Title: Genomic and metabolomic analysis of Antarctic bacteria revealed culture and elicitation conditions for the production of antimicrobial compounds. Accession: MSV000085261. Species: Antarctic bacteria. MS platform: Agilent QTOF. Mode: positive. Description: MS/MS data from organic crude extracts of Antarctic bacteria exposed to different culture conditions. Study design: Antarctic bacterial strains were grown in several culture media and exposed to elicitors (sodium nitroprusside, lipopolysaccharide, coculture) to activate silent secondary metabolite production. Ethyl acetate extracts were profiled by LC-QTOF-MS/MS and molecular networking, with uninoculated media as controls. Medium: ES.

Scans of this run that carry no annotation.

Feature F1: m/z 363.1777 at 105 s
67.027: 100, 57.009: 61, 77.008: 59, 55.031: 40, 234.997: 25,
91.018: 21, 53.018: 21, 81.035: 19, 95.009: 17, 71.038: 16,
128.006: 15, 262.985: 14, 79.020: 14, 65.011: 13, 196.006: 13,
180.997: 13, 131.004: 13, 93.029: 12, 68.029: 12, 66.011: 12,
118.996: 11, 123.029: 10, 66.990: 10, 248.973: 10, 54.995: 10,
220.963: 10, 132.979: 10, 236.003: 9, 169.985: 9, 263.997: 9,
191.977: 9, 94.001: 9, 159.008: 9, 158.048: 9, 150.995: 9,
115.012: 9

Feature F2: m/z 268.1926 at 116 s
167.053: 100, 77.029: 93, 168.060: 70, 118.052: 59, 91.042: 55,
107.046: 47, 117.042: 36, 80.040: 35, 139.036: 32, 129.054: 27,
51.016: 25, 65.031: 21, 66.040: 20, 81.044: 20, 166.046: 19,
93.044: 18, 128.046: 16, 53.032: 16, 119.055: 15, 104.035: 14,
169.065: 14, 154.043: 14, 182.071: 14, 92.038: 13, 154.056: 13,
183.070: 12, 106.052: 11, 116.049: 11, 94.049: 11, 115.043: 10,
181.053: 9, 127.036: 9, 90.022: 9, 141.056: 7, 143.053: 7,
209.088: 7

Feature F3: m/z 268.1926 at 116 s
77.030: 100, 167.055: 85, 168.060: 67, 91.043: 62, 66.038: 50,
80.040: 49, 118.052: 46, 93.046: 35, 166.047: 35, 107.049: 34,
51.017: 28, 115.042: 27, 140.041: 18, 117.045: 18, 128.047: 18,
139.039: 17, 119.053: 17, 169.065: 16, 116.045: 16, 92.038: 14,
78.032: 14, 90.037: 13, 183.075: 12, 127.044: 12, 103.042: 12,
106.055: 11, 155.060: 10, 129.056: 10, 142.053: 9, 182.070: 8,
141.061: 8, 154.049: 7, 191.051: 7, 104.038: 7, 143.057: 6,
156.064: 6

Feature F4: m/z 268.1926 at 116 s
167.055: 100, 168.062: 61, 166.047: 58, 118.053: 52, 77.031: 47,
91.044: 42, 107.049: 33, 66.039: 28, 117.044: 27, 139.037: 23,
65.032: 18, 80.041: 15, 127.041: 13, 104.036: 13, 182.074: 13,
115.041: 12, 128.048: 12, 154.046: 11, 129.058: 11, 169.066: 10,
106.053: 10, 92.039: 10, 141.053: 9, 93.044: 9, 90.032: 9,
140.034: 8, 133.060: 8, 51.016: 8, 92.047: 7, 132.054: 7,
155.050: 7, 78.029: 7, 119.050: 7, 156.065: 7, 196.076: 6,
63.017: 6

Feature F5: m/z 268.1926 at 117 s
167.054: 100, 168.059: 73, 77.029: 69, 118.051: 67, 91.043: 61,
80.040: 39, 117.042: 34, 66.039: 31, 51.017: 24, 65.031: 23,
166.046: 22, 128.041: 21, 182.071: 16, 93.047: 16, 139.035: 16,
107.048: 16, 119.055: 15, 127.039: 14, 115.039: 14, 129.052: 14,
169.070: 12, 183.080: 11, 131.042: 10, 75.013: 10, 92.039: 10,
141.053: 9, 106.052: 8, 143.060: 7, 140.038: 7, 130.050: 7,
104.041: 7, 155.067: 7, 154.046: 6, 79.044: 6, 153.049: 5,
85.079: 5

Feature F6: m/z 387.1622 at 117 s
105.058: 100, 77.029: 39, 79.045: 32, 91.043: 20, 103.042: 16,
106.059: 7, 115.038: 5, 80.047: 5, 107.036: 4, 128.045: 4

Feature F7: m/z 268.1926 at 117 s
168.062: 100, 167.053: 97, 118.052: 73, 77.030: 63, 80.039: 55,
65.031: 54, 91.042: 35, 92.048: 34, 106.052: 34, 66.039: 33,
166.046: 30, 79.048: 30, 139.039: 26, 117.040: 23, 51.017: 21,
104.037: 20, 90.036: 19, 81.043: 18, 154.045: 18, 67.040: 16,
107.048: 16, 129.037: 15, 115.042: 15, 54.026: 14, 167.871: 13,
90.022: 13, 182.069: 13, 130.060: 12, 128.047: 12, 143.057: 11,
131.047: 11, 165.046: 10, 127.036: 10, 119.054: 10, 141.051: 10,
79.021: 9

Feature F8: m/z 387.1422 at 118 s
105.056: 100, 79.044: 71, 91.044: 65, 77.027: 58, 106.059: 44,
108.044: 42, 103.040: 38, 119.071: 38, 123.025: 36, 115.039: 33,
145.084: 27, 92.044: 24, 69.026: 23, 117.056: 23, 67.046: 23,
65.031: 21, 104.041: 19, 51.015: 18, 121.052: 18, 93.056: 16,
80.049: 15, 116.046: 15, 127.036: 13, 109.047: 13, 184.059: 12,
97.018: 10, 166.057: 10, 132.035: 10, 109.081: 9, 129.046: 9,
155.068: 9, 57.028: 9, 156.073: 8, 53.029: 8, 131.072: 8,
147.021: 7

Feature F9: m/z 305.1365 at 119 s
77.030: 100, 91.044: 82, 115.041: 62, 65.032: 55, 141.055: 41,
78.033: 41, 55.049: 35, 128.047: 31, 129.061: 29, 105.059: 29,
51.016: 27, 131.029: 23, 117.055: 20, 67.048: 18, 116.050: 15,
81.060: 13, 127.039: 13, 79.045: 13, 154.039: 12, 130.058: 12,
218.057: 11, 103.046: 11, 152.041: 11, 158.055: 10, 107.032: 10,
142.066: 8, 53.034: 7, 55.928: 7, 157.044: 7, 143.025: 7,
69.023: 6, 89.025: 6, 121.049: 6, 104.036: 6, 95.077: 5,
71.044: 5

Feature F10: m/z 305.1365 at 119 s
91.045: 100, 115.041: 60, 77.030: 55, 79.046: 47, 65.032: 23,
141.055: 17, 105.060: 16, 103.040: 15, 131.033: 14, 129.053: 14,
96.076: 12, 147.030: 12, 66.033: 12, 107.033: 11, 116.048: 11,
117.043: 10, 92.044: 10, 78.035: 9, 53.030: 9, 57.028: 8,
117.057: 8, 116.039: 8, 68.992: 6, 154.065: 6, 160.065: 6,
117.021: 5, 107.048: 5, 94.066: 5, 168.037: 5, 181.043: 4,
127.050: 4, 102.025: 4

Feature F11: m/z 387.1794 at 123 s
105.058: 100, 77.030: 55, 79.046: 40, 103.043: 20, 106.060: 8,
91.042: 6, 65.031: 5

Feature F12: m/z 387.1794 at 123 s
105.057: 100, 77.029: 36, 79.045: 36, 103.041: 19, 91.043: 6,
80.048: 5, 106.060: 5

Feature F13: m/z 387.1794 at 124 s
105.058: 100, 79.045: 38, 77.030: 36, 103.043: 21, 106.061: 9,
91.044: 6, 80.049: 4

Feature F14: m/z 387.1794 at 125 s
105.088: 100, 79.067: 45, 77.052: 45, 103.072: 27, 106.090: 12,
91.070: 7, 78.054: 7, 51.032: 4

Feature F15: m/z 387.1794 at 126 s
105.088: 100, 77.052: 54, 79.068: 41, 103.071: 29, 106.090: 10,
91.071: 8, 65.049: 5

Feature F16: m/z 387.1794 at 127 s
105.057: 100, 77.029: 51, 79.045: 45, 103.042: 26, 106.060: 11,
104.048: 5

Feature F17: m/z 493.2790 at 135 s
120.032: 100, 72.052: 66, 55.032: 10, 121.034: 9, 103.013: 5,
73.053: 4

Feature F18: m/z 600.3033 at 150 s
264.106: 100, 69.067: 93, 266.125: 90, 382.187: 82, 225.100: 72,
167.066: 66, 308.165: 64, 326.134: 62, 154.067: 62, 55.051: 62,
410.213: 59, 176.107: 54, 183.099: 53, 238.100: 52, 147.112: 52,
116.043: 50, 251.109: 50, 411.209: 48, 298.145: 47, 396.198: 44,
138.050: 44, 250.106: 43, 356.172: 43, 239.102: 43, 305.116: 42,
313.169: 42, 441.137: 39, 357.108: 39, 91.055: 39, 157.061: 38,
367.169: 38, 329.144: 38, 340.127: 38, 223.081: 37, 227.077: 37,
284.097: 37

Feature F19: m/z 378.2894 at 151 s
167.071: 100, 184.098: 52, 55.054: 49, 168.080: 39, 107.059: 24,
185.104: 19, 93.056: 18, 195.090: 14, 183.089: 13, 166.063: 13,
119.060: 12, 92.051: 12, 169.083: 9, 80.047: 8, 210.099: 7,
196.092: 6, 141.068: 6, 81.054: 5, 144.080: 4, 118.052: 4

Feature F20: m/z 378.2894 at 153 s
167.104: 100, 184.133: 89, 168.110: 50, 55.064: 40, 93.074: 34,
107.079: 29, 183.124: 19, 92.066: 16, 195.126: 15, 185.136: 14,
81.071: 14, 169.116: 14, 119.081: 12, 108.086: 10, 118.072: 9,
83.098: 8, 166.098: 8, 57.081: 7, 110.117: 7, 105.066: 6,
56.068: 6, 90.050: 6, 66.057: 5, 156.109: 4, 77.050: 4,
117.065: 4

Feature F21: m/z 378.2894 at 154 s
167.100: 100, 184.130: 56, 168.106: 38, 107.076: 27, 55.063: 26,
119.078: 23, 93.072: 21, 92.065: 14, 80.061: 12, 195.124: 12,
169.112: 10, 90.049: 9, 94.073: 8, 117.068: 8, 183.125: 8,
185.134: 7, 141.090: 7, 56.065: 7, 157.114: 6, 81.072: 6,
166.091: 6, 129.087: 5, 81.082: 5, 83.096: 4

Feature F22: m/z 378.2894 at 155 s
167.099: 100, 184.130: 66, 107.077: 54, 55.062: 40, 168.107: 35,
93.072: 27, 195.127: 23, 183.122: 16, 92.064: 13, 185.131: 13,
119.080: 12, 117.062: 12, 134.090: 9, 108.084: 9, 182.122: 8,
169.109: 8, 118.069: 7, 166.090: 7, 65.046: 7, 66.057: 6,
90.047: 6, 210.133: 6, 118.080: 5, 178.104: 5, 80.062: 5,
211.148: 5, 82.938: 5, 101.051: 4, 144.100: 4, 142.086: 4

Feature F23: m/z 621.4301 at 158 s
119.085: 100, 55.053: 94, 67.053: 69, 519.281: 67, 235.123: 66,
199.115: 64, 162.123: 50, 105.065: 47, 133.095: 47, 378.176: 45,
185.075: 44, 57.067: 44, 162.024: 43, 159.114: 41, 265.082: 36,
315.179: 36, 107.085: 34, 81.067: 30, 166.072: 30, 211.076: 29,
135.113: 27, 110.058: 26, 98.067: 25, 545.294: 22, 329.086: 19,
211.122: 18, 451.206: 17, 327.170: 15, 83.050: 14, 465.190: 13,
352.122: 12, 168.081: 12, 266.113: 11, 306.172: 11, 267.130: 9,
251.154: 7

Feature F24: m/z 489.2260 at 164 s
105.069: 100, 79.054: 14, 106.071: 11, 77.038: 11, 91.054: 5,
119.046: 5

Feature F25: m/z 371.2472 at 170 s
339.184: 100, 340.186: 35, 325.168: 12, 184.111: 11, 157.088: 10,
182.098: 6, 115.052: 4, 341.194: 4, 158.095: 4

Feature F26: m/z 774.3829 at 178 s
602.279: 100, 629.269: 88, 603.289: 84, 263.089: 83, 109.100: 81,
448.261: 80, 630.274: 76, 674.281: 75, 95.083: 68, 69.069: 67,
601.288: 66, 503.262: 65, 144.064: 62, 93.067: 60, 503.219: 57,
121.102: 57, 502.229: 56, 163.061: 55, 137.129: 54, 181.090: 49,
411.104: 48, 249.080: 48, 327.087: 48, 105.068: 47, 57.069: 46,
195.099: 45, 314.114: 45, 67.054: 45, 172.085: 44, 383.104: 44,
384.105: 43, 187.066: 43, 427.141: 42, 162.052: 41, 493.147: 41,
284.075: 41

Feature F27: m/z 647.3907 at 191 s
57.069: 100, 83.048: 34, 111.038: 33, 93.066: 33, 148.116: 32,
348.180: 30, 106.074: 27, 235.045: 20, 107.045: 17, 123.064: 12,
132.091: 12, 202.081: 10, 182.102: 10, 328.108: 8, 164.071: 7,
184.111: 6, 236.053: 5

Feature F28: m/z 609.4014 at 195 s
211.121: 100, 210.113: 43, 212.124: 15, 253.168: 10, 195.087: 9,
184.096: 9, 183.092: 9, 169.086: 8, 196.095: 7, 119.071: 6

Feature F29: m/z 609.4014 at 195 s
211.121: 100, 210.113: 35, 212.125: 15, 195.088: 10, 183.089: 10,
169.087: 8, 253.167: 8, 184.096: 7, 119.072: 5, 118.062: 4

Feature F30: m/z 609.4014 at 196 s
211.121: 100, 210.115: 35, 212.125: 20, 195.091: 9, 183.092: 7,
253.166: 6, 168.079: 6, 184.095: 5, 196.101: 5, 197.109: 5,
196.088: 5
